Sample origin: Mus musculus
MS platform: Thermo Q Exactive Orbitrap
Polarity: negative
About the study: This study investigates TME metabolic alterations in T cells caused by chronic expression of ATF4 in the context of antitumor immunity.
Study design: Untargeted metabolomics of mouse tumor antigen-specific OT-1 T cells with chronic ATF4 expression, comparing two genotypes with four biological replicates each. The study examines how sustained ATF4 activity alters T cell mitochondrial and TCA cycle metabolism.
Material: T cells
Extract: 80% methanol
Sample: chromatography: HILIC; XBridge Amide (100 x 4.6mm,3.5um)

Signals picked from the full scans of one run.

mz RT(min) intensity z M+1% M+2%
129.052 16.26 2.3e4 - - -
89.002 16.29 1.5e5 - - -
388.945 16.29 5.5e4 - - -
544.679 16.29 4.0e4 2 51 -
129.019 16.32 1.3e5 - - -
574.691 16.32 3.4e4 - - -
141.067 16.32 2.8e4 - - -
129.060 16.32 2.7e4 - - -
167.046 16.32 2.6e4 - - -
88.937 16.37 1.4e5 - - -
129.933 16.37 8.3e4 - - -
127.001 16.37 5.6e4 - - -
85.030 16.37 3.3e4 - - -
115.942 16.37 3.0e4 - - -
89.113 16.40 1.0e5 - - -
89.034 16.40 9.0e4 - - -
201.124 16.40 4.7e4 - - -
131.076 16.40 2.8e4 - - -
138.056 16.40 2.3e4 - - -
115.040 16.43 4.6e5 - - -
89.046 16.43 1.2e5 - - -
131.084 16.43 9.0e4 - - -
126.056 16.43 4.9e4 - - -
156.998 16.43 4.6e4 - - -
134.943 16.43 3.6e4 - - -
128.040 16.43 3.3e4 - - -
60.020 16.43 2.7e4 - - -
134.865 16.43 2.3e4 - - -
130.127 16.46 9.1e4 - - -
157.051 16.46 5.2e4 - - -
145.070 16.46 4.2e4 - - -
130.957 16.46 3.3e4 - - -
217.119 16.46 3.0e4 - - -
130.083 16.49 2.0e5 - - -
89.047 16.49 1.7e5 - - -
141.030 16.49 4.1e4 - - -
132.067 16.49 2.7e4 - - -
130.051 16.52 3.1e5 - - -
145.051 16.55 1.7e5 - - -
89.002 16.55 1.5e5 - - -
149.047 16.55 4.2e4 - - -
118.051 16.58 2.6e5 - - -
98.025 16.58 9.6e4 - - -
130.098 16.58 4.3e4 - - -
129.061 16.58 3.0e4 - - -
207.051 16.58 2.1e4 - - -
120.038 16.61 2.1e5 - - -
89.013 16.61 5.5e4 - - -
119.039 16.61 3.8e4 - - -
206.082 16.61 2.5e4 - - -
130.091 16.63 2.3e5 - - -
130.082 16.63 2.0e5 - - -
112.986 16.63 1.7e5 - - -
147.066 16.63 8.9e4 - - -
293.028 16.63 4.5e4 - - -
116.077 16.63 3.7e4 - - -
130.094 16.66 9.9e4 - - -
159.086 16.66 8.4e4 - - -
119.040 16.66 3.5e4 - - -
89.037 16.66 3.0e4 - - -
156.998 16.69 3.8e4 - - -
250.981 16.72 9.2e4 - - -
130.245 16.72 3.7e4 - - -
243.098 16.72 2.7e4 - - -
88.936 16.75 2.2e5 - - -
129.931 16.75 1.3e5 - - -
89.014 16.75 7.1e4 - - -
243.062 16.75 3.7e4 - - -
118.898 16.75 2.3e4 - - -
279.233 16.75 2.1e4 - - -
129.019 16.78 1.2e5 - - -
89.034 16.78 6.9e4 - - -
252.978 16.78 4.0e4 - - -
212.104 16.78 3.4e4 - - -
295.025 16.78 2.5e4 - - -
282.252 16.78 2.3e4 - - -
133.051 16.81 2.5e5 - - -
129.052 16.81 2.6e4 - - -
165.078 16.81 2.4e4 - - -
255.107 16.84 5.6e4 - - -
135.012 16.84 3.9e4 - - -
112.004 16.84 2.6e4 - - -
89.002 16.86 1.6e5 - - -
271.081 16.86 5.6e4 - - -
149.065 16.86 5.4e4 - - -
212.090 16.86 2.5e4 - - -
131.082 16.89 2.4e5 - - -
196.994 16.89 5.6e4 - - -
128.040 16.89 3.2e4 - - -
190.051 16.89 2.3e4 - - -
174.102 16.89 2.1e4 - - -
127.997 16.92 2.4e4 - - -
88.937 16.95 8.9e4 - - -
231.063 16.95 2.3e4 - - -
89.113 16.98 2.8e5 - - -
89.033 16.98 8.2e4 - - -
89.015 16.98 7.7e4 - - -
185.082 16.98 5.4e4 - - -
119.030 17.01 3.3e4 - - -
127.001 17.04 4.7e4 - - -
